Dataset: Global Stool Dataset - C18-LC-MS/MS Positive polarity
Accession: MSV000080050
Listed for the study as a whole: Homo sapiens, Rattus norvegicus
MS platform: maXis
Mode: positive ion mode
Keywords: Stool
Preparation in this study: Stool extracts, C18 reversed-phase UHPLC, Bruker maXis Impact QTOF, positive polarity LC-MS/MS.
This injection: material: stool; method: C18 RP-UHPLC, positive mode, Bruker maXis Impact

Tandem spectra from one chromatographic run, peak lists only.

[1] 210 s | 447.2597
(447.259 635)  (324.186 159)  (323.184 1000)  (279.132 114)  (278.159 196)  (259.142 95)  (223.062 176)  (208.121 85)  (201.121 94)  (195.112 448)  (187.106 235)  (179.093 73)  (136.077 153)  (120.081 159)

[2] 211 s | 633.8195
(263.138 453)  (229.157 540)  (226.119 355)  (223.107 693)  (215.138 518)  (213.123 363)  (201.143 370)  (201.121 547)  (187.108 1000)  (187.073 693)  (173.128 574)  (136.074 676)  (129.102 348)  (116.071 494)

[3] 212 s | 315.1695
(315.172 145)  (245.189 171)  (224.141 227)  (188.068 206)  (186.094 144)  (185.128 173)  (168.076 137)  (157.133 1000)  (146.059 230)  (141.069 123)  (132.101 172)  (130.065 142)  (129.102 118)  (120.080 176)

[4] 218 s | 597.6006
(343.212 517)  (297.106 504)  (296.160 433)  (272.166 571)  (244.126 550)  (229.152 440)  (229.117 479)  (199.144 843)  (187.105 612)  (171.149 509)  (157.132 1000)  (136.075 791)  (130.085 528)  (126.030 698)

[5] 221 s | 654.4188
(411.297 56)  (383.300 54)  (343.197 57)  (313.231 76)  (312.228 371)  (245.131 106)  (244.129 1000)  (227.102 54)  (214.162 77)  (213.159 561)  (185.164 172)  (171.149 43)  (147.076 95)

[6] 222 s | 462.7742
(358.195 500)  (355.197 430)  (243.134 319)  (227.101 1000)  (215.139 442)  (213.159 304)  (199.109 657)  (187.144 215)  (185.164 455)  (180.101 255)  (166.090 219)  (136.077 312)  (129.101 816)  (120.080 624)

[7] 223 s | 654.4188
(411.294 66)  (383.300 69)  (343.199 120)  (313.231 94)  (312.227 462)  (267.205 59)  (245.131 189)  (244.129 1000)  (214.163 60)  (213.159 639)  (185.164 225)  (182.081 100)  (147.077 131)  (136.076 46)

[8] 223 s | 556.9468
(543.299 655)  (229.152 404)  (228.138 494)  (213.159 527)  (185.165 783)  (182.082 421)  (177.111 503)  (156.077 594)  (155.070 667)  (136.076 416)  (133.086 1000)  (129.102 562)  (110.071 457)  (99.043 476)

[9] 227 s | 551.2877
(301.115 408)  (287.151 336)  (235.105 454)  (217.097 352)  (201.124 368)  (182.081 481)  (173.127 806)  (164.070 490)  (159.086 385)  (147.077 937)  (136.074 561)  (130.049 1000)  (129.102 711)  (120.080 668)

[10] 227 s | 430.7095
(329.105 205)  (316.164 150)  (312.081 112)  (268.089 81)  (212.124 67)  (204.083 130)  (203.081 1000)  (173.128 69)  (159.090 83)  (157.076 392)  (143.117 68)  (130.065 135)  (129.100 82)  (120.080 70)

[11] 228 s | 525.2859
(525.284 1000)  (466.215 41)  (413.184 50)  (412.182 174)  (394.171 44)  (377.144 84)  (349.149 93)  (307.128 72)  (306.144 77)  (223.104 73)  (220.106 41)  (180.101 42)  (159.089 41)  (136.076 55)

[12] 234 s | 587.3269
(585.286 1000)  (457.240 183)  (244.094 190)  (229.153 194)  (217.114 269)  (215.140 224)  (201.121 225)  (199.097 249)  (177.110 380)  (173.083 233)  (156.075 205)  (155.071 476)  (136.076 239)  (133.085 581)
